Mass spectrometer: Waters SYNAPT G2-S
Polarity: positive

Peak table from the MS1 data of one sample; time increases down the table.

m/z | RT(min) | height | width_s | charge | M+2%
459.457 | 20.67 | 1.1e3 | 3 | - | -
980.231 | 20.68 | 2.4e3 | 14 | - | -
305.293 | 20.68 | 1.8e3 | 147 | - | -
1169.286 | 20.68 | 8.9e2 | 29 | - | -
613.161 | 20.75 | 1.2e3 | 3 | - | -
1056.257 | 20.75 | 1.1e3 | 1 | - | -
191.068 | 20.75 | 9.0e2 | 27 | - | -
1057.256 | 20.78 | 9.3e2 | 4 | - | -
1057.244 | 20.88 | 1.2e3 | 4 | - | -
800.210 | 21.07 | 1.1e3 | 13 | 1 | -
950.239 | 21.08 | 1.5e3 | 21 | 1 | -
1171.285 | 21.08 | 1.0e3 | 11 | - | -
1096.272 | 21.10 | 1.5e3 | 20 | - | -
909.214 | 21.10 | 1.2e3 | 24 | - | -
538.140 | 21.12 | 1.3e3 | 19 | 1 | -
799.211 | 21.12 | 1.2e3 | 24 | - | -
876.224 | 21.13 | 1.5e3 | 4 | - | -
949.240 | 21.13 | 2.3e3 | 61 | - | -
983.230 | 21.13 | 1.1e3 | 23 | - | -
980.228 | 21.13 | 1.8e3 | 6 | - | -
1095.261 | 21.13 | 9.0e2 | 6 | - | -
876.226 | 21.17 | 9.4e2 | 7 | - | -
948.250 | 21.26 | 1.2e3 | 3 | - | -
980.234 | 21.29 | 1.8e3 | 3 | - | -
1131.260 | 21.30 | 9.1e2 | 8 | 1 | -
1129.274 | 21.30 | 9.5e2 | 3 | - | -
1056.253 | 21.42 | 1.2e3 | 11 | - | -
835.199 | 21.51 | 1.5e3 | 77 | - | -
800.211 | 21.52 | 9.5e2 | 16 | - | -
909.216 | 21.54 | 1.2e3 | 34 | - | -
950.242 | 21.54 | 1.2e3 | 9 | - | -
762.183 | 21.54 | 9.4e2 | 13 | - | -
1128.263 | 21.54 | 1.2e3 | 24 | - | -
1130.261 | 21.57 | 1.4e3 | 27 | 1 | -
906.216 | 21.61 | 2.9e3 | 170 | - | -
948.241 | 21.61 | 2.7e3 | 71 | - | -
1023.248 | 21.61 | 1.8e3 | 6 | - | -
1095.270 | 21.61 | 1.6e3 | 17 | - | -
1169.284 | 21.62 | 9.3e2 | 10 | - | -
949.240 | 21.64 | 2.5e3 | 62 | - | -
1057.246 | 21.70 | 1.1e3 | 17 | 1 | -
980.231 | 21.70 | 2.4e3 | 124 | - | -
1096.273 | 21.70 | 1.5e3 | 19 | - | -
1021.256 | 21.71 | 2.0e3 | 6 | - | -
1129.268 | 21.71 | 1.3e3 | 3 | - | -
1171.287 | 21.71 | 1.2e3 | 28 | - | -
950.240 | 21.71 | 1.2e3 | 10 | - | -
799.211 | 21.71 | 1.2e3 | 21 | - | -
1098.269 | 21.71 | 1.1e3 | 11 | 1 | -
1097.270 | 21.76 | 1.4e3 | 39 | - | -
1128.248 | 21.77 | 9.0e2 | 3 | - | -
613.155 | 21.87 | 1.8e3 | 76 | - | -
444.039 | 21.87 | 1.3e3 | 41 | - | -
875.224 | 21.87 | 2.1e3 | 83 | - | -
1131.263 | 21.87 | 9.1e2 | 7 | - | -
982.230 | 21.88 | 1.9e3 | 39 | 1 | -
1169.284 | 21.88 | 8.6e2 | 24 | - | -
1096.272 | 22.01 | 1.7e3 | 16 | - | -
1128.267 | 22.01 | 9.9e2 | 3 | 1 | -
950.239 | 22.03 | 1.2e3 | 18 | - | -
1054.236 | 22.20 | 9.6e2 | 3 | - | -
800.206 | 22.21 | 9.0e2 | 5 | - | -
1057.245 | 22.24 | 1.2e3 | 45 | - | -
1130.260 | 22.26 | 1.2e3 | 15 | 1 | -
497.039 | 22.27 | 1.2e3 | 66 | - | -
800.213 | 22.27 | 9.3e2 | 4 | - | -
240.261 | 22.29 | 1.1e3 | 16 | - | -
538.140 | 22.33 | 1.3e3 | 23 | - | -
1055.247 | 22.33 | 1.9e3 | 84 | - | -
1171.293 | 22.33 | 8.9e2 | 11 | - | -
1097.275 | 22.34 | 1.1e3 | 9 | - | -
1128.261 | 22.42 | 1.0e3 | 18 | - | -
949.239 | 22.42 | 2.4e3 | 78 | - | -
800.210 | 22.42 | 9.9e2 | 8 | - | -
982.231 | 22.43 | 2.1e3 | 44 | - | -
459.456 | 22.43 | 1.2e3 | 47 | - | -
1171.282 | 22.43 | 1.0e3 | 15 | - | -
1098.270 | 22.43 | 8.8e2 | 13 | - | -
762.186 | 22.51 | 9.7e2 | 7 | - | -
1096.279 | 22.53 | 8.8e2 | 6 | - | -
1128.273 | 22.55 | 8.9e2 | 4 | - | -
909.214 | 22.59 | 1.5e3 | 17 | - | -
982.242 | 22.59 | 1.4e3 | 7 | 1 | 22
1097.270 | 22.60 | 1.6e3 | 23 | - | -
1056.257 | 22.60 | 8.8e2 | 5 | - | -
947.240 | 22.60 | 3.0e3 | 79 | - | -
1022.263 | 22.61 | 1.7e3 | 5 | - | -
1130.260 | 22.61 | 1.4e3 | 37 | - | -
1128.260 | 22.67 | 1.4e3 | 39 | - | -
799.211 | 22.67 | 1.2e3 | 28 | - | -
1169.285 | 22.67 | 1.0e3 | 9 | 1 | 27
983.230 | 22.68 | 1.3e3 | 50 | - | -
688.169 | 22.68 | 1.2e3 | 12 | - | -
1098.269 | 22.68 | 9.2e2 | 11 | - | -
875.230 | 22.73 | 1.5e3 | 8 | 1 | -
981.232 | 22.75 | 2.0e3 | 39 | - | -
1023.254 | 22.75 | 2.1e3 | 24 | - | -
236.056 | 22.77 | 1.3e3 | 30 | - | -
305.293 | 22.78 | 1.8e3 | 93 | - | -
1095.278 | 22.80 | 1.1e3 | 9 | - | -
